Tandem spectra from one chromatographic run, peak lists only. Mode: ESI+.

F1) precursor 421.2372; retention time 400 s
| m/z | rel. int. |
|---|---|
| 419.2506 | 100 |
| 356.2551 | 10 |
| 162.0856 | 10 |
| 381.2112 | 9 |
| 121.0637 | 8 |
| 402.2999 | 8 |
| 293.2284 | 8 |
| 394.8189 | 8 |
| 354.2348 | 7 |
| 395.2263 | 7 |
| 345.1287 | 6 |
| 171.0757 | 6 |
| 136.0809 | 6 |
| 374.2716 | 6 |
| 210.0215 | 6 |
| 252.2271 | 6 |
| 321.1417 | 6 |
| 401.3633 | 6 |

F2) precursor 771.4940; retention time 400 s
| m/z | rel. int. |
|---|---|
| 771.4841 | 100 |
| 409.2499 | 17 |
| 386.3034 | 10 |
| 404.3217 | 10 |
| 387.2675 | 8 |
| 396.2898 | 7 |
| 405.3097 | 7 |
| 198.0489 | 6 |
| 410.2487 | 6 |
| 420.2721 | 5 |
| 434.2851 | 5 |
| 442.2971 | 5 |
| 389.2388 | 5 |
| 387.3054 | 5 |
| 342.2727 | 5 |
| 382.2417 | 4 |
| 436.2793 | 4 |
| 285.1461 | 4 |

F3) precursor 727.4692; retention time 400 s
| m/z | rel. int. |
|---|---|
| 727.4590 | 100 |
| 392.2541 | 44 |
| 393.2634 | 33 |
| 397.2896 | 21 |
| 396.2902 | 19 |
| 409.2447 | 13 |
| 358.2696 | 13 |
| 362.3037 | 11 |
| 394.2624 | 8 |
| 322.3130 | 7 |
| 400.2777 | 6 |
| 386.2981 | 6 |
| 295.1869 | 6 |
| 354.2512 | 5 |
| 687.5329 | 5 |
| 194.0603 | 5 |
| 159.1270 | 5 |
| 126.1573 | 5 |

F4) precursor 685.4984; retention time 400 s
| m/z | rel. int. |
|---|---|
| 354.2383 | 100 |
| 683.4341 | 47 |
| 355.2440 | 20 |
| 392.2504 | 12 |
| 317.2048 | 8 |
| 356.2477 | 6 |
| 358.2734 | 5 |
| 409.2428 | 5 |
| 362.3036 | 5 |
| 517.6954 | 4 |
| 390.2054 | 3 |
| 573.2783 | 3 |
| 169.0641 | 3 |
| 105.0697 | 3 |
| 465.1566 | 3 |
| 605.3233 | 3 |
| 226.9552 | 3 |
| 269.1930 | 3 |

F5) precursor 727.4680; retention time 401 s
| m/z | rel. int. |
|---|---|
| 727.4606 | 100 |
| 392.2532 | 39 |
| 393.2581 | 22 |
| 396.2856 | 16 |
| 394.2550 | 13 |
| 362.2993 | 10 |
| 395.2689 | 6 |
| 397.2932 | 6 |
| 409.2365 | 6 |
| 410.2403 | 5 |
| 339.1903 | 4 |
| 145.9830 | 4 |
| 386.3035 | 4 |
| 358.2751 | 4 |
| 169.0305 | 4 |
| 116.1071 | 4 |
| 327.1801 | 3 |
| 396.2310 | 3 |

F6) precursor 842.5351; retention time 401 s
| m/z | rel. int. |
|---|---|
| 842.5253 | 100 |
| 746.4291 | 18 |
| 456.3094 | 14 |
| 757.4592 | 13 |
| 409.2400 | 12 |
| 532.3045 | 11 |
| 758.4620 | 11 |
| 747.4333 | 11 |
| 465.3241 | 10 |
| 824.5107 | 10 |
| 688.4308 | 8 |
| 742.4550 | 8 |
| 420.2783 | 7 |
| 462.2964 | 7 |
| 464.3246 | 7 |
| 772.4850 | 7 |
| 772.5283 | 7 |
| 512.1944 | 7 |

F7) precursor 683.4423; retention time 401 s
| m/z | rel. int. |
|---|---|
| 354.2401 | 100 |
| 683.4332 | 56 |
| 355.2427 | 26 |
| 392.2561 | 12 |
| 356.2454 | 6 |
| 317.2037 | 4 |
| 396.2741 | 4 |
| 179.0838 | 3 |
| 319.2214 | 3 |
| 339.1903 | 3 |
| 354.1920 | 3 |
| 681.4167 | 3 |
| 597.3379 | 3 |
| 371.1631 | 2 |
| 453.2404 | 2 |
| 354.7643 | 2 |
| 388.2225 | 2 |
| 197.1221 | 2 |

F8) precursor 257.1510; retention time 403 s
| m/z | rel. int. |
|---|---|
| 257.1475 | 100 |
| 219.1015 | 16 |
| 196.1791 | 10 |
| 177.1659 | 8 |
| 109.0877 | 7 |
| 133.0104 | 6 |
| 191.0911 | 6 |
| 178.1669 | 6 |
| 195.1319 | 5 |
| 165.0281 | 5 |
| 176.9831 | 5 |
| 199.1532 | 5 |
| 119.0855 | 5 |
| 149.0408 | 5 |
| 159.0817 | 5 |
| 217.0656 | 5 |
| 96.1013 | 5 |
| 162.1642 | 5 |

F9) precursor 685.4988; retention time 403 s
| m/z | rel. int. |
|---|---|
| 354.2406 | 100 |
| 355.2440 | 23 |
| 683.4347 | 18 |
| 356.2448 | 4 |
| 392.2540 | 2 |
| 393.2590 | 1 |

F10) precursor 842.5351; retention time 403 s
| m/z | rel. int. |
|---|---|
| 842.5240 | 100 |
| 746.4291 | 28 |
| 747.4290 | 12 |
| 758.4677 | 7 |
| 409.2422 | 6 |
| 420.2894 | 5 |
| 772.4874 | 5 |
| 675.3951 | 5 |
| 759.4723 | 5 |
| 576.3239 | 4 |
| 374.1791 | 4 |
| 771.4872 | 4 |
| 533.3146 | 4 |
| 618.3799 | 4 |
| 824.5076 | 4 |
| 376.2086 | 4 |
| 421.2495 | 4 |
| 748.4314 | 4 |

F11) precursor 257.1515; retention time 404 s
| m/z | rel. int. |
|---|---|
| 214.1859 | 100 |
| 213.1895 | 87 |
| 178.1695 | 78 |
| 195.1715 | 73 |
| 196.1816 | 70 |
| 177.1648 | 69 |
| 189.1642 | 56 |
| 183.9071 | 53 |
| 195.0732 | 49 |
| 239.0792 | 49 |
| 219.1031 | 46 |
| 191.1816 | 44 |
| 255.2739 | 43 |
| 116.0769 | 42 |
| 109.1083 | 39 |
| 136.1131 | 39 |
| 108.0860 | 37 |
| 144.9913 | 36 |

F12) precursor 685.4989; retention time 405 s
| m/z | rel. int. |
|---|---|
| 354.2401 | 100 |
| 683.4318 | 37 |
| 355.2412 | 23 |
| 392.2579 | 4 |
| 356.2453 | 4 |
| 409.2454 | 2 |
| 317.2080 | 2 |
| 407.2260 | 1 |
| 386.3030 | 1 |
| 393.2649 | 1 |

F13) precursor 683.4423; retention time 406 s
| m/z | rel. int. |
|---|---|
| 354.2392 | 100 |
| 683.4332 | 96 |
| 355.2411 | 22 |
| 356.2421 | 5 |
| 392.2549 | 3 |
| 386.3002 | 3 |
| 371.1601 | 2 |
| 407.2225 | 2 |
| 171.0624 | 2 |
| 409.2420 | 2 |
| 350.2011 | 2 |
| 353.2208 | 2 |
| 487.3388 | 2 |
| 353.2679 | 1 |
| 127.1629 | 1 |
| 257.1563 | 1 |
| 393.2461 | 1 |
| 597.3251 | 1 |

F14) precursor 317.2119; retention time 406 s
| m/z | rel. int. |
|---|---|
| 301.2155 | 100 |
| 245.0525 | 64 |
| 121.1042 | 59 |
| 242.0643 | 57 |
| 251.0679 | 54 |
| 172.0844 | 53 |
| 283.1898 | 50 |
| 223.0587 | 49 |
| 314.1288 | 49 |
| 131.0526 | 48 |
| 163.1514 | 46 |
| 113.0286 | 45 |
| 165.1275 | 45 |
| 217.1151 | 45 |
| 298.1631 | 45 |
| 111.0860 | 43 |
| 246.1504 | 43 |
| 287.1483 | 43 |

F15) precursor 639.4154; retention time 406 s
| m/z | rel. int. |
|---|---|
| 363.2513 | 100 |
| 362.3010 | 86 |
| 301.1392 | 83 |
| 359.2179 | 47 |
| 361.2335 | 35 |
| 364.2531 | 33 |
| 358.2674 | 27 |
| 361.2653 | 21 |
| 191.0662 | 18 |
| 360.2266 | 17 |
| 235.1319 | 16 |
| 362.2366 | 14 |
| 365.2885 | 12 |
| 138.0917 | 12 |
| 320.1472 | 11 |
| 302.1412 | 11 |
| 553.2845 | 11 |
| 623.4617 | 11 |

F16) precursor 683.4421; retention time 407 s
| m/z | rel. int. |
|---|---|
| 683.4327 | 100 |
| 354.2383 | 60 |
| 355.2409 | 19 |
| 409.2454 | 4 |
| 386.2973 | 4 |
| 407.2347 | 2 |
| 371.1614 | 2 |
| 161.1289 | 2 |
| 334.3138 | 2 |
| 681.3683 | 2 |
| 161.0961 | 2 |
| 371.2581 | 2 |
| 356.2439 | 2 |
| 311.1620 | 2 |
| 177.1656 | 2 |
| 680.4786 | 2 |
| 499.3339 | 2 |
| 266.1316 | 2 |

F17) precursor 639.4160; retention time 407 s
| m/z | rel. int. |
|---|---|
| 639.4065 | 100 |
| 363.2486 | 10 |
| 301.1443 | 5 |
| 362.2987 | 5 |
| 359.2141 | 4 |
| 361.2358 | 3 |
| 364.2588 | 3 |
| 243.1219 | 2 |
| 302.1403 | 2 |
| 361.2781 | 2 |
| 637.3510 | 2 |
| 227.1197 | 2 |
| 637.3976 | 2 |
| 273.1319 | 2 |
| 363.2996 | 2 |
| 93.9186 | 2 |
| 247.2038 | 2 |
| 360.2219 | 2 |

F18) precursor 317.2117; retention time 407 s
| m/z | rel. int. |
|---|---|
| 301.2101 | 100 |
| 105.0718 | 62 |
| 117.0675 | 57 |
| 163.1081 | 57 |
| 202.1300 | 56 |
| 213.0810 | 53 |
| 216.0505 | 53 |
| 219.1904 | 53 |
| 299.2363 | 53 |
| 120.0429 | 52 |
| 139.1086 | 50 |
| 160.1275 | 49 |
| 107.0866 | 48 |
| 274.1361 | 48 |
| 135.1165 | 47 |
| 315.1857 | 47 |
| 185.1372 | 45 |
| 254.0823 | 45 |

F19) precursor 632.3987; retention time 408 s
| m/z | rel. int. |
|---|---|
| 301.1402 | 100 |
| 354.2384 | 58 |
| 302.1409 | 25 |
| 355.2443 | 24 |
| 341.2308 | 6 |
| 356.2509 | 6 |
| 317.2111 | 5 |
| 383.2063 | 5 |
| 576.3502 | 5 |
| 358.2694 | 5 |
| 177.1179 | 5 |
| 618.4379 | 5 |
| 303.1477 | 5 |
| 604.3724 | 4 |
| 374.3286 | 4 |
| 359.2310 | 3 |
| 95.0523 | 3 |
| 385.2392 | 3 |

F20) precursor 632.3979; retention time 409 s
| m/z | rel. int. |
|---|---|
| 301.1412 | 100 |
| 354.2399 | 70 |
| 355.2442 | 20 |
| 385.2280 | 14 |
| 302.1447 | 12 |
| 358.2717 | 11 |
| 617.4248 | 9 |
| 291.2242 | 8 |
| 213.1190 | 8 |
| 318.0747 | 7 |
| 165.0996 | 7 |
| 356.2596 | 7 |
| 629.3455 | 6 |
| 147.1154 | 6 |
| 317.2042 | 6 |
| 263.1274 | 6 |
| 289.1391 | 6 |
| 315.1813 | 6 |

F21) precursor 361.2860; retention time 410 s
| m/z | rel. int. |
|---|---|
| 361.2818 | 100 |
| 315.1928 | 11 |
| 275.1638 | 8 |
| 301.1383 | 7 |
| 262.1735 | 7 |
| 137.0592 | 6 |
| 343.2196 | 6 |
| 273.1793 | 5 |
| 220.1643 | 5 |
| 293.1022 | 5 |
| 359.2245 | 5 |
| 326.1692 | 5 |
| 143.0901 | 5 |
| 262.2191 | 5 |
| 330.2400 | 5 |
| 359.2726 | 5 |
| 162.0881 | 4 |
| 266.0411 | 4 |

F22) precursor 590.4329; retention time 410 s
| m/z | rel. int. |
|---|---|
| 590.4250 | 100 |
| 263.1855 | 51 |
| 573.3934 | 47 |
| 378.1976 | 42 |
| 588.4261 | 37 |
| 364.3291 | 35 |
| 107.1177 | 34 |
| 257.1457 | 33 |
| 429.7520 | 32 |
| 354.2378 | 31 |
| 153.0967 | 30 |
| 164.0757 | 29 |
| 325.2101 | 29 |
| 189.1289 | 29 |
| 263.1048 | 29 |
| 361.2824 | 28 |
| 431.1683 | 28 |
| 147.0802 | 27 |

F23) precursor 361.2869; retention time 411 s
| m/z | rel. int. |
|---|---|
| 361.2816 | 100 |
| 275.1587 | 5 |
| 262.1774 | 3 |
| 359.2150 | 3 |
| 353.2593 | 3 |
| 159.0888 | 2 |
| 177.1002 | 2 |
| 138.0909 | 2 |
| 160.0754 | 2 |
| 354.2614 | 2 |
| 315.1931 | 2 |
| 357.2619 | 2 |
| 276.1623 | 1 |
| 249.1446 | 1 |
| 324.1682 | 1 |
| 234.1622 | 1 |
| 231.0963 | 1 |
| 346.2715 | 1 |

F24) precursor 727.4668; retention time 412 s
| m/z | rel. int. |
|---|---|
| 727.4582 | 100 |
| 386.3017 | 85 |
| 725.4418 | 76 |
| 354.2410 | 45 |
| 395.2666 | 34 |
| 361.2818 | 29 |
| 598.3431 | 29 |
| 599.3453 | 24 |
| 387.3073 | 23 |
| 356.2541 | 15 |
| 362.2811 | 15 |
| 396.2729 | 15 |
| 612.3617 | 14 |
| 393.2527 | 14 |
| 387.3425 | 13 |
| 359.2242 | 13 |
| 392.2527 | 13 |
| 374.3132 | 12 |

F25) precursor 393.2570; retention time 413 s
| m/z | rel. int. |
|---|---|
| 393.2528 | 100 |
| 391.2442 | 33 |
| 237.1475 | 13 |
| 194.0240 | 11 |
| 271.0933 | 10 |
| 135.0834 | 10 |
| 199.1278 | 10 |
| 371.2130 | 9 |
| 374.6948 | 9 |
| 207.1038 | 9 |
| 379.2896 | 9 |
| 105.0709 | 9 |
| 140.9907 | 9 |
| 266.8466 | 9 |
| 175.1133 | 8 |
| 253.1601 | 8 |
| 365.7300 | 8 |
| 136.0691 | 8 |

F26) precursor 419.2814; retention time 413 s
| m/z | rel. int. |
|---|---|
| 419.2762 | 100 |
| 416.3133 | 13 |
| 121.0636 | 13 |
| 417.3242 | 6 |
| 293.1974 | 6 |
| 318.1743 | 5 |
| 354.2423 | 5 |
| 381.2139 | 4 |
| 174.0482 | 4 |
| 280.1900 | 4 |
| 357.2724 | 4 |
| 349.2373 | 4 |
| 319.1581 | 4 |
| 343.2217 | 4 |
| 142.1748 | 4 |
| 156.0735 | 3 |
| 155.0660 | 3 |
| 146.9777 | 3 |

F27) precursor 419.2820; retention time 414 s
| m/z | rel. int. |
|---|---|
| 138.0935 | 100 |
| 121.0646 | 77 |
| 416.3085 | 69 |
| 317.1754 | 55 |
| 293.1339 | 54 |
| 417.3213 | 47 |
| 157.1083 | 46 |
| 239.1222 | 46 |
| 150.0655 | 43 |
| 333.1725 | 43 |
| 381.2109 | 43 |
| 262.1500 | 43 |
| 144.0750 | 42 |
| 246.1007 | 39 |
| 171.0572 | 36 |
| 197.1181 | 36 |
| 296.1905 | 36 |
| 318.1740 | 36 |

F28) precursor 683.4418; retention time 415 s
| m/z | rel. int. |
|---|---|
| 683.4343 | 100 |
| 354.2392 | 23 |
| 371.2698 | 23 |
| 311.2552 | 11 |
| 386.3131 | 10 |
| 312.2605 | 7 |
| 301.1505 | 7 |
| 317.2032 | 7 |
| 355.2433 | 6 |
| 392.2483 | 6 |
| 646.0770 | 6 |
| 213.1248 | 6 |
| 397.3061 | 6 |
| 626.5523 | 6 |
| 402.2665 | 5 |
| 660.3812 | 5 |
| 341.2569 | 5 |
| 389.1944 | 5 |

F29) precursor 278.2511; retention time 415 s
| m/z | rel. int. |
|---|---|
| 149.0229 | 100 |
| 261.2191 | 64 |
| 163.1515 | 24 |
| 243.2087 | 21 |
| 173.1321 | 19 |
| 159.1168 | 18 |
| 262.2250 | 18 |
| 145.1017 | 17 |
| 147.1153 | 17 |
| 177.1623 | 16 |
| 95.0854 | 15 |
| 149.1298 | 15 |
| 233.2285 | 15 |
| 206.0883 | 14 |
| 244.2135 | 14 |
| 121.0995 | 14 |
| 150.0289 | 14 |
| 196.1674 | 13 |

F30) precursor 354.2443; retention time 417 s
| m/z | rel. int. |
|---|---|
| 159.0948 | 100 |
| 336.3184 | 87 |
| 331.2965 | 61 |
| 313.3004 | 60 |
| 227.1244 | 58 |
| 352.2227 | 53 |
| 185.0100 | 52 |
| 172.0008 | 50 |
| 352.1929 | 50 |
| 289.1484 | 46 |
| 352.2674 | 42 |
| 228.1253 | 41 |
| 233.1979 | 41 |
| 257.1467 | 41 |
| 160.0822 | 40 |
| 332.3008 | 40 |
| 191.0687 | 39 |
| 351.3082 | 39 |

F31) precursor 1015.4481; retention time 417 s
| m/z | rel. int. |
|---|---|
| 1015.4342 | 100 |
| 653.2770 | 32 |
| 567.2392 | 24 |
| 557.2170 | 23 |
| 739.3116 | 23 |
| 815.3383 | 18 |
| 367.1368 | 16 |
| 481.1987 | 15 |
| 453.1607 | 14 |
| 309.1292 | 14 |
| 569.2433 | 14 |
| 385.1364 | 12 |
| 345.1355 | 10 |
| 539.2021 | 10 |
| 643.2517 | 10 |
| 324.2270 | 10 |
| 395.1717 | 9 |
| 299.1104 | 9 |

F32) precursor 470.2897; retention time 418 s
| m/z | rel. int. |
|---|---|
| 470.2839 | 100 |
| 393.2497 | 44 |
| 257.1508 | 41 |
| 468.3238 | 22 |
| 371.2638 | 18 |
| 468.5403 | 16 |
| 467.3354 | 15 |
| 224.1033 | 14 |
| 411.2840 | 14 |
| 259.1517 | 13 |
| 394.2503 | 13 |
| 296.1937 | 13 |
| 467.5296 | 12 |
| 378.1390 | 12 |
| 453.1464 | 11 |
| 370.1546 | 11 |
| 133.0905 | 11 |
| 223.0706 | 10 |

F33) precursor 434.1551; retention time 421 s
| m/z | rel. int. |
|---|---|
| 432.1516 | 100 |
| 354.2389 | 51 |
| 393.2534 | 28 |
| 432.3075 | 28 |
| 368.2556 | 18 |
| 134.9753 | 18 |
| 322.2228 | 15 |
| 301.1395 | 15 |
| 365.2119 | 15 |
| 276.1464 | 15 |
| 330.1813 | 13 |
| 224.9769 | 13 |
| 231.1747 | 13 |
| 334.2682 | 13 |
| 319.2251 | 12 |
| 195.1259 | 12 |
| 261.1257 | 12 |
| 273.0429 | 12 |

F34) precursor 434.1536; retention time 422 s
| m/z | rel. int. |
|---|---|
| 434.1476 | 100 |
| 432.1512 | 69 |
| 354.2322 | 18 |
| 432.3065 | 12 |
| 238.2121 | 8 |
| 344.1782 | 8 |
| 355.2380 | 8 |
| 352.2702 | 7 |
| 175.0920 | 7 |
| 222.9764 | 7 |
| 241.9991 | 7 |
| 198.0813 | 7 |
| 391.2509 | 7 |
| 323.2563 | 6 |
| 159.0939 | 6 |
| 131.0821 | 6 |
| 221.1543 | 6 |
| 372.0638 | 6 |

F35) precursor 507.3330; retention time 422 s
| m/z | rel. int. |
|---|---|
| 507.3276 | 100 |
| 286.1680 | 9 |
| 404.7427 | 9 |
| 458.1934 | 9 |
| 265.1129 | 8 |
| 111.0251 | 8 |
| 328.2530 | 8 |
| 432.1533 | 8 |
| 211.1474 | 8 |
| 431.0765 | 7 |
| 238.2580 | 7 |
| 252.1537 | 7 |
| 372.1751 | 7 |
| 122.0486 | 7 |
| 197.0685 | 7 |
| 439.1379 | 7 |
| 411.1751 | 7 |
| 254.0473 | 7 |

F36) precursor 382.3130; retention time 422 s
| m/z | rel. int. |
|---|---|
| 105.0681 | 100 |
| 341.2101 | 58 |
| 380.2981 | 56 |
| 123.0975 | 47 |
| 119.0837 | 45 |
| 212.2101 | 43 |
| 221.1720 | 43 |
| 302.1378 | 43 |
| 122.0971 | 41 |
| 212.0739 | 41 |
| 354.1855 | 41 |
| 204.1428 | 40 |
| 363.1952 | 39 |
| 178.1258 | 38 |
| 365.1968 | 38 |
| 364.3036 | 37 |
| 311.7414 | 36 |
| 359.2126 | 36 |

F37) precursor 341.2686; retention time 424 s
| m/z | rel. int. |
|---|---|
| 341.2655 | 100 |
| 339.3026 | 8 |
| 324.3235 | 7 |
| 317.1838 | 7 |
| 114.0911 | 6 |
| 143.0517 | 6 |
| 322.6518 | 5 |
| 339.2042 | 5 |
| 323.3064 | 5 |
| 293.1630 | 5 |
| 168.1385 | 5 |
| 123.0821 | 5 |
| 263.0591 | 5 |
| 307.2073 | 4 |
| 153.1013 | 4 |
| 310.2217 | 4 |
| 197.0965 | 4 |
| 275.1915 | 4 |

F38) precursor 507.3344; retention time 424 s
| m/z | rel. int. |
|---|---|
| 507.3285 | 100 |
| 504.3542 | 10 |
| 266.1997 | 9 |
| 123.0798 | 8 |
| 186.1161 | 8 |
| 302.1179 | 8 |
| 105.0703 | 8 |
| 121.0699 | 8 |
| 393.2376 | 8 |
| 109.0958 | 7 |
| 165.0814 | 7 |
| 464.3403 | 7 |
| 107.9616 | 7 |
| 198.9647 | 7 |
| 213.0867 | 7 |
| 287.1453 | 7 |
| 380.8141 | 7 |
| 406.1935 | 7 |

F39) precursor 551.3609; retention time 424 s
| m/z | rel. int. |
|---|---|
| 551.3527 | 100 |
| 221.0448 | 13 |
| 441.1976 | 13 |
| 549.3334 | 11 |
| 343.2410 | 10 |
| 226.1338 | 10 |
| 275.0991 | 10 |
| 425.2279 | 10 |
| 529.1049 | 10 |
| 539.2249 | 10 |
| 260.1907 | 9 |
| 270.3127 | 9 |
| 357.2005 | 9 |
| 488.7299 | 9 |
| 186.0889 | 9 |
| 198.1541 | 9 |
| 262.0948 | 9 |
| 493.2858 | 9 |

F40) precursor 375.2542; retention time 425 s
| m/z | rel. int. |
|---|---|
| 358.3094 | 100 |
| 373.2839 | 36 |
| 355.2288 | 30 |
| 161.0767 | 25 |
| 276.1931 | 21 |
| 269.1502 | 20 |
| 105.0818 | 19 |
| 360.3343 | 19 |
| 97.1027 | 19 |
| 227.0688 | 18 |
| 359.3102 | 17 |
| 160.0705 | 16 |
| 285.2130 | 16 |
| 317.1345 | 16 |
| 155.0532 | 16 |
| 164.1011 | 16 |
| 213.1102 | 16 |
| 163.1107 | 15 |

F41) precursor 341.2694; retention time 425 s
| m/z | rel. int. |
|---|---|
| 341.2655 | 100 |
| 324.3251 | 17 |
| 339.3047 | 12 |
| 288.1563 | 8 |
| 274.2450 | 8 |
| 222.1175 | 7 |
| 128.0623 | 7 |
| 158.1191 | 7 |
| 145.1304 | 6 |
| 209.0590 | 6 |
| 226.0802 | 6 |
| 329.1844 | 6 |
| 300.2289 | 6 |
| 322.3067 | 6 |
| 339.2229 | 6 |
| 239.0639 | 6 |
| 115.0328 | 6 |
| 177.1207 | 5 |

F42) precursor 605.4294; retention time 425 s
| m/z | rel. int. |
|---|---|
| 391.2341 | 100 |
| 125.0565 | 63 |
| 235.1503 | 63 |
| 274.1165 | 62 |
| 385.0910 | 60 |
| 257.1181 | 59 |
| 435.2733 | 59 |
| 235.0770 | 57 |
| 354.2258 | 57 |
| 303.1431 | 54 |
| 201.1776 | 53 |
| 336.1251 | 51 |
| 443.2615 | 51 |
| 591.2872 | 51 |
| 267.0124 | 49 |
| 344.2894 | 49 |
| 198.0563 | 47 |
| 385.1965 | 47 |

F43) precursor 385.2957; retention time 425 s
| m/z | rel. int. |
|---|---|
| 383.3134 | 100 |
| 380.2204 | 69 |
| 189.1003 | 64 |
| 333.6847 | 60 |
| 350.6931 | 60 |
| 165.0969 | 59 |
| 129.1638 | 58 |
| 212.2036 | 56 |
| 270.3073 | 56 |
| 315.2906 | 56 |
| 370.2735 | 56 |
| 382.2583 | 56 |
| 383.1523 | 56 |
| 133.0516 | 55 |
| 105.0675 | 54 |
| 131.0822 | 54 |
| 336.9160 | 54 |
| 363.2145 | 54 |

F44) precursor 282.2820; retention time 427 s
| m/z | rel. int. |
|---|---|
| 243.1125 | 100 |
| 149.1308 | 55 |
| 145.1017 | 51 |
| 177.1670 | 47 |
| 223.2345 | 46 |
| 260.1302 | 45 |
| 167.1133 | 44 |
| 151.0448 | 43 |
| 170.1657 | 43 |
| 260.2651 | 43 |
| 263.1306 | 42 |
| 109.0877 | 41 |
| 214.9477 | 39 |
| 232.1265 | 38 |
| 156.1408 | 37 |
| 198.1848 | 31 |

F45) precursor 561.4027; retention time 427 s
| m/z | rel. int. |
|---|---|
| 561.3974 | 100 |
| 539.2167 | 9 |
| 246.1788 | 8 |
| 354.1608 | 8 |
| 249.1356 | 8 |
| 388.7284 | 8 |
| 395.2895 | 8 |
| 541.3494 | 8 |
| 265.1297 | 7 |
| 257.1608 | 7 |
| 497.3709 | 7 |
| 361.2418 | 7 |
| 404.1512 | 7 |
| 203.1049 | 7 |
| 360.2358 | 7 |
| 388.2242 | 7 |
| 115.0735 | 7 |
| 506.3507 | 7 |

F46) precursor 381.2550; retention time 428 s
| m/z | rel. int. |
|---|---|
| 381.2519 | 100 |
| 189.0995 | 15 |
| 177.1367 | 15 |
| 379.2325 | 13 |
| 270.3152 | 13 |
| 368.0902 | 10 |
| 175.0871 | 10 |
| 301.1439 | 10 |
| 130.0476 | 10 |
| 209.0736 | 10 |
| 239.0734 | 9 |
| 352.2232 | 9 |
| 131.1051 | 9 |
| 364.3271 | 9 |
| 263.9708 | 9 |
| 222.1177 | 8 |
| 351.1931 | 8 |
| 359.2392 | 8 |

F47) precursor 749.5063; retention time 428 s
| m/z | rel. int. |
|---|---|
| 381.2488 | 100 |
| 391.2356 | 96 |
| 382.2558 | 31 |
| 385.1794 | 24 |
| 392.2368 | 20 |
| 257.1471 | 18 |
| 383.2750 | 16 |
| 377.2577 | 16 |
| 375.2491 | 14 |
| 394.2613 | 14 |
| 397.2824 | 12 |
| 379.1765 | 12 |
| 384.2842 | 12 |
| 419.2747 | 11 |
| 379.1349 | 11 |
| 279.1551 | 10 |
| 132.0824 | 10 |
| 369.2558 | 9 |

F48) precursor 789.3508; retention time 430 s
| m/z | rel. int. |
|---|---|
| 676.2528 | 100 |
| 678.2534 | 89 |
| 422.3009 | 62 |
| 677.2599 | 57 |
| 418.2647 | 52 |
| 391.2360 | 51 |
| 679.2606 | 38 |
| 394.2709 | 33 |
| 581.2008 | 30 |
| 419.2129 | 28 |
| 479.3072 | 24 |
| 787.2505 | 24 |
| 433.2739 | 23 |
| 680.2581 | 23 |
| 371.2467 | 22 |
| 436.3658 | 22 |
| 392.2418 | 21 |
| 141.0520 | 21 |

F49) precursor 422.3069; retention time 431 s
| m/z | rel. int. |
|---|---|
| 422.3008 | 100 |
| 419.2730 | 28 |
| 420.2763 | 17 |
| 402.2120 | 4 |
| 197.0406 | 4 |
| 325.1700 | 4 |
| 263.1365 | 4 |
| 405.2353 | 4 |
| 106.0715 | 3 |
| 303.1982 | 3 |
| 140.1447 | 3 |
| 225.1084 | 3 |
| 267.0609 | 3 |
| 286.1848 | 3 |
| 247.0941 | 3 |
| 288.9186 | 3 |
| 188.0571 | 3 |
| 228.0924 | 3 |

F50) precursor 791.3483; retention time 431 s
| m/z | rel. int. |
|---|---|
| 791.3375 | 100 |
| 789.3377 | 76 |
| 676.2574 | 24 |
| 678.2510 | 20 |
| 677.2551 | 17 |
| 679.2564 | 17 |
| 422.3011 | 15 |
| 234.1081 | 8 |
| 423.3035 | 8 |
| 352.0460 | 5 |
| 354.0509 | 5 |
| 579.1976 | 4 |
| 348.1895 | 4 |
| 447.1253 | 3 |
| 422.2364 | 3 |
| 490.2490 | 3 |
| 409.2798 | 3 |
| 365.2044 | 3 |

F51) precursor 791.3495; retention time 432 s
| m/z | rel. int. |
|---|---|
| 789.3390 | 100 |
| 678.2499 | 50 |
| 676.2535 | 29 |
| 677.2585 | 16 |
| 679.2529 | 14 |
| 422.2976 | 12 |
| 234.1073 | 7 |
| 423.3058 | 6 |
| 347.1918 | 5 |
| 352.0507 | 4 |
| 579.1913 | 3 |
| 235.1114 | 3 |
| 581.2029 | 3 |
| 354.0515 | 2 |
| 421.2384 | 2 |
| 680.2583 | 2 |
| 691.2769 | 2 |
| 689.2847 | 2 |

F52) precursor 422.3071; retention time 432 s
| m/z | rel. int. |
|---|---|
| 422.3017 | 100 |
| 419.2740 | 13 |
| 420.2803 | 8 |
| 354.2536 | 4 |
| 191.1594 | 4 |
| 293.2276 | 3 |
| 105.0685 | 3 |
| 288.9423 | 3 |
| 335.2130 | 3 |
| 121.0655 | 3 |
| 126.1235 | 3 |
| 280.1230 | 3 |
| 303.2432 | 3 |
| 381.3035 | 2 |
| 336.8585 | 2 |
| 404.1528 | 2 |
| 224.0525 | 2 |
| 276.6991 | 2 |

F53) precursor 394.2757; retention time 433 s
| m/z | rel. int. |
|---|---|
| 394.2710 | 100 |
| 392.2408 | 13 |
| 322.2157 | 5 |
| 105.0715 | 5 |
| 337.0847 | 5 |
| 391.2469 | 5 |
| 138.0986 | 4 |
| 121.0601 | 4 |
| 354.2499 | 4 |
| 383.2531 | 4 |
| 365.2310 | 4 |
| 311.9276 | 4 |
| 328.6931 | 4 |
| 326.7654 | 4 |
| 330.2501 | 4 |
| 185.1019 | 3 |
| 241.1917 | 3 |
| 270.1920 | 3 |

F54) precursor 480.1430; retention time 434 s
| m/z | rel. int. |
|---|---|
| 480.1360 | 100 |
| 420.2863 | 12 |
| 477.3165 | 5 |
| 478.3256 | 5 |
| 120.0886 | 5 |
| 437.2933 | 5 |
| 279.1745 | 5 |
| 213.1303 | 4 |
| 458.1509 | 4 |
| 400.8960 | 4 |
| 427.3203 | 4 |
| 426.3416 | 4 |
| 250.2201 | 4 |
| 394.2329 | 4 |
| 406.7112 | 4 |
| 246.9503 | 4 |
| 428.3536 | 4 |
| 333.2519 | 4 |

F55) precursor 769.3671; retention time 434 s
| m/z | rel. int. |
|---|---|
| 769.3594 | 100 |
| 767.3596 | 71 |
| 297.2185 | 34 |
| 228.1577 | 24 |
| 194.1169 | 23 |
| 325.2097 | 23 |
| 229.1669 | 21 |
| 394.2673 | 18 |
| 422.3036 | 16 |
| 375.2455 | 14 |
| 445.1383 | 14 |
| 456.3042 | 13 |
| 307.2057 | 13 |
| 184.1318 | 12 |
| 230.1773 | 12 |
| 133.0997 | 11 |
| 395.2736 | 10 |
| 142.0821 | 10 |

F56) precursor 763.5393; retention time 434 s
| m/z | rel. int. |
|---|---|
| 763.5308 | 100 |
| 394.2680 | 61 |
| 391.2367 | 55 |
| 228.1640 | 30 |
| 761.5151 | 26 |
| 212.1241 | 21 |
| 325.2092 | 21 |
| 424.3007 | 20 |
| 422.2975 | 19 |
| 443.1506 | 18 |
| 456.3081 | 17 |
| 389.3170 | 17 |
| 194.1121 | 16 |
| 423.2977 | 16 |
| 398.3059 | 16 |
| 388.3199 | 15 |
| 395.2729 | 15 |
| 392.2416 | 15 |

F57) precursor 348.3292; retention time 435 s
| m/z | rel. int. |
|---|---|
| 348.3254 | 100 |
| 346.2733 | 11 |
| 184.1666 | 11 |
| 243.2070 | 9 |
| 346.3068 | 8 |
| 226.2154 | 8 |
| 240.2273 | 7 |
| 212.2000 | 7 |
| 254.2466 | 7 |
| 252.2313 | 6 |
| 261.2216 | 6 |
| 151.1495 | 5 |
| 163.1082 | 5 |
| 95.0834 | 5 |
| 267.2482 | 5 |
| 266.2478 | 5 |
| 121.1007 | 4 |
| 244.2140 | 4 |

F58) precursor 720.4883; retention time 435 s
| m/z | rel. int. |
|---|---|
| 375.2135 | 100 |
| 376.2120 | 19 |
| 705.5239 | 13 |
| 392.2398 | 11 |
| 226.9579 | 10 |
| 110.0564 | 9 |
| 517.3914 | 9 |
| 330.6630 | 9 |
| 616.4695 | 9 |
| 234.1137 | 9 |
| 389.3246 | 9 |
| 653.5143 | 8 |
| 666.4607 | 8 |
| 280.2632 | 8 |
| 381.2534 | 8 |
| 504.7360 | 8 |
| 380.2281 | 8 |
| 422.2832 | 8 |

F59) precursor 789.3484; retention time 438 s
| m/z | rel. int. |
|---|---|
| 789.3424 | 100 |
| 678.2491 | 31 |
| 676.2523 | 21 |
| 388.3175 | 20 |
| 677.2639 | 16 |
| 679.2472 | 12 |
| 392.2384 | 11 |
| 786.5071 | 11 |
| 422.3044 | 11 |
| 786.4553 | 9 |
| 181.1219 | 9 |
| 391.2395 | 9 |
| 394.2657 | 8 |
| 424.3012 | 7 |
| 632.2757 | 7 |
| 422.2096 | 6 |
| 587.1384 | 6 |
| 387.2587 | 6 |

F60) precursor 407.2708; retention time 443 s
| m/z | rel. int. |
|---|---|
| 407.2664 | 100 |
| 391.2368 | 12 |
| 309.2017 | 8 |
| 175.0867 | 6 |
| 339.1608 | 6 |
| 197.0703 | 6 |
| 198.9698 | 6 |
| 311.2520 | 5 |
| 405.2410 | 4 |
| 209.0937 | 4 |
| 317.1631 | 4 |
| 122.0577 | 3 |
| 174.0982 | 3 |
| 243.2024 | 3 |
| 364.1979 | 3 |
| 131.0846 | 3 |
| 163.0728 | 3 |
| 186.0974 | 3 |

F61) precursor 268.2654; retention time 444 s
| m/z | rel. int. |
|---|---|
| 268.2632 | 100 |
| 170.1709 | 5 |
| 111.1197 | 5 |
| 178.1686 | 5 |
| 121.1161 | 4 |
| 200.0698 | 4 |
| 156.1357 | 4 |
| 198.1825 | 4 |
| 226.2449 | 4 |
| 219.1553 | 4 |
| 155.1078 | 4 |
| 221.1458 | 4 |
| 100.0770 | 3 |
| 110.0022 | 3 |
| 131.0709 | 3 |
| 142.1179 | 3 |
| 199.1868 | 3 |
| 177.1684 | 3 |

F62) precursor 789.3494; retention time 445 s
| m/z | rel. int. |
|---|---|
| 789.3388 | 100 |
| 407.2640 | 88 |
| 676.2603 | 46 |
| 678.2531 | 42 |
| 407.3286 | 32 |
| 422.3060 | 24 |
| 425.3319 | 23 |
| 581.1774 | 23 |
| 388.3163 | 21 |
| 677.2587 | 19 |
| 243.1620 | 17 |
| 700.9152 | 17 |
| 787.4053 | 15 |
| 465.1477 | 15 |
| 725.2296 | 15 |
| 173.0990 | 15 |
| 365.2355 | 15 |
| 787.4931 | 14 |

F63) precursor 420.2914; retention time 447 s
| m/z | rel. int. |
|---|---|
| 420.2867 | 100 |
| 194.0975 | 6 |
| 96.0876 | 6 |
| 197.2339 | 6 |
| 306.1136 | 5 |
| 267.0876 | 5 |
| 294.2278 | 5 |
| 134.0569 | 5 |
| 132.0687 | 5 |
| 139.0828 | 4 |
| 350.8687 | 4 |
| 404.2153 | 4 |
| 411.2281 | 4 |
| 135.1167 | 4 |
| 292.9183 | 4 |
| 395.6736 | 4 |
| 226.9522 | 4 |
| 369.3324 | 4 |

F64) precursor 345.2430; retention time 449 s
| m/z | rel. int. |
|---|---|
| 121.0659 | 100 |
| 302.7067 | 65 |
| 181.9986 | 61 |
| 286.3129 | 57 |
| 300.1048 | 57 |
| 168.9812 | 56 |
| 170.1578 | 56 |
| 333.7357 | 53 |
| 106.0840 | 52 |
| 204.0987 | 51 |
| 342.2576 | 51 |
| 91.0534 | 47 |
| 297.2841 | 47 |
| 285.2265 | 44 |
| 305.2611 | 44 |
| 343.2673 | 44 |
| 189.1589 | 43 |
| 325.3284 | 43 |

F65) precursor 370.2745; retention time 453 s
| m/z | rel. int. |
|---|---|
| 370.2695 | 100 |
| 177.1018 | 18 |
| 350.3362 | 14 |
| 121.0629 | 11 |
| 160.0762 | 9 |
| 351.3379 | 9 |
| 159.0884 | 9 |
| 175.0809 | 7 |
| 176.0875 | 7 |
| 303.8571 | 7 |
| 285.2142 | 6 |
| 349.3857 | 6 |
| 353.2468 | 6 |
| 252.1886 | 6 |
| 368.7045 | 6 |
| 119.0837 | 6 |
| 178.1104 | 6 |
| 162.0853 | 6 |

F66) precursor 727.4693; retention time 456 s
| m/z | rel. int. |
|---|---|
| 600.3617 | 100 |
| 601.3568 | 33 |
| 377.2542 | 29 |
| 378.2584 | 22 |
| 503.3132 | 20 |
| 614.3763 | 20 |
| 602.3694 | 19 |
| 382.2692 | 17 |
| 615.3839 | 16 |
| 376.3161 | 14 |
| 234.1121 | 13 |
| 361.2140 | 11 |
| 181.1320 | 11 |
| 446.2872 | 10 |
| 592.9476 | 10 |
| 389.2299 | 10 |
| 416.3364 | 9 |
| 707.5317 | 9 |

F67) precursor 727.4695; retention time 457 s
| m/z | rel. int. |
|---|---|
| 727.4594 | 100 |
| 600.3604 | 37 |
| 601.3613 | 12 |
| 614.3773 | 9 |
| 276.1566 | 6 |
| 503.3078 | 5 |
| 234.1080 | 5 |
| 376.3181 | 4 |
| 602.3665 | 4 |
| 420.2868 | 3 |
| 377.2545 | 3 |
| 615.3854 | 2 |
| 329.1768 | 2 |
| 613.3884 | 2 |
| 491.2644 | 2 |
| 361.2048 | 2 |
| 378.2599 | 2 |
| 235.1622 | 2 |

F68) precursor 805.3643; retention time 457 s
| m/z | rel. int. |
|---|---|
| 803.3543 | 100 |
| 805.3533 | 90 |
| 678.2517 | 36 |
| 676.2581 | 24 |
| 677.2561 | 15 |
| 690.2677 | 13 |
| 679.2535 | 12 |
| 234.1075 | 9 |
| 680.2615 | 7 |
| 692.2668 | 6 |
| 420.2848 | 5 |
| 691.2762 | 4 |
| 354.0500 | 4 |
| 693.2670 | 3 |
| 447.1268 | 3 |
| 517.2866 | 3 |
| 143.0921 | 3 |
| 504.2691 | 3 |

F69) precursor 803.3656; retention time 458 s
| m/z | rel. int. |
|---|---|
| 803.3553 | 100 |
| 676.2552 | 40 |
| 678.2516 | 36 |
| 677.2568 | 18 |
| 234.1060 | 13 |
| 679.2537 | 11 |
| 690.2662 | 8 |
| 692.2721 | 7 |
| 352.0495 | 7 |
| 490.2514 | 6 |
| 581.1999 | 6 |
| 354.0483 | 5 |
| 691.2766 | 5 |
| 528.2268 | 3 |
| 693.2744 | 3 |
| 680.2562 | 3 |
| 800.4950 | 2 |
| 420.2864 | 2 |

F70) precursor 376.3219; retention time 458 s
| m/z | rel. int. |
|---|---|
| 376.3163 | 100 |
| 358.2248 | 7 |
| 357.7164 | 5 |
| 276.7756 | 5 |
| 327.7019 | 5 |
| 202.9544 | 5 |
| 254.1808 | 4 |
| 116.0619 | 4 |
| 187.1008 | 4 |
| 287.1624 | 4 |
| 360.1599 | 4 |
| 370.2658 | 4 |
| 311.2515 | 4 |
| 117.0654 | 4 |
| 188.0682 | 4 |
| 256.1806 | 4 |
| 273.9452 | 4 |
| 161.1088 | 4 |

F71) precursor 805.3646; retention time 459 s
| m/z | rel. int. |
|---|---|
| 805.3547 | 100 |
| 803.3557 | 74 |
| 678.2556 | 28 |
| 676.2544 | 25 |
| 677.2589 | 12 |
| 679.2565 | 9 |
| 234.1089 | 9 |
| 692.2744 | 7 |
| 690.2690 | 4 |
| 680.2599 | 3 |
| 361.2065 | 3 |
| 691.2736 | 3 |
| 354.0513 | 3 |
| 352.0546 | 2 |
| 490.2469 | 2 |
| 693.2773 | 2 |
| 465.1346 | 2 |
| 579.2035 | 2 |

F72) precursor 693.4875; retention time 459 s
| m/z | rel. int. |
|---|---|
| 693.4813 | 100 |
| 228.1600 | 29 |
| 325.2073 | 18 |
| 377.2549 | 18 |
| 194.1151 | 15 |
| 210.1841 | 13 |
| 369.2816 | 13 |
| 457.3207 | 12 |
| 212.1294 | 10 |
| 184.1313 | 10 |
| 438.2846 | 10 |
| 345.2243 | 10 |
| 378.2597 | 10 |
| 297.2163 | 9 |
| 74.9073 | 8 |
| 376.3239 | 8 |
| 580.3759 | 8 |
| 552.4045 | 8 |

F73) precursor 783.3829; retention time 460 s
| m/z | rel. int. |
|---|---|
| 783.3719 | 100 |
| 781.3775 | 35 |
| 297.2162 | 22 |
| 715.4618 | 20 |
| 194.1140 | 15 |
| 420.2861 | 11 |
| 470.3300 | 10 |
| 325.2122 | 10 |
| 421.2913 | 9 |
| 716.4708 | 9 |
| 228.1559 | 9 |
| 229.1610 | 8 |
| 339.2325 | 8 |
| 212.1249 | 7 |
| 184.1395 | 7 |
| 237.1566 | 7 |
| 383.2263 | 7 |
| 390.2425 | 7 |

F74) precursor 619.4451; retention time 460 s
| m/z | rel. int. |
|---|---|
| 619.4403 | 100 |
| 327.1997 | 11 |
| 530.2918 | 9 |
| 291.2070 | 8 |
| 401.3148 | 8 |
| 329.1772 | 8 |
| 154.0881 | 7 |
| 352.1407 | 7 |
| 334.2703 | 7 |
| 409.2522 | 6 |
| 261.1518 | 6 |
| 263.1318 | 6 |
| 338.2667 | 6 |
| 577.1009 | 6 |
| 195.1706 | 6 |
| 214.1312 | 6 |
| 585.3541 | 6 |
| 311.2570 | 6 |

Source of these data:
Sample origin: Cyanobacteria
Mass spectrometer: maXis
Preparation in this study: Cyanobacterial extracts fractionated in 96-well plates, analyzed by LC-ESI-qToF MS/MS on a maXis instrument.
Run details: method: LC-ESI-qToF MS/MS, maXis
Data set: Cyanobacteria
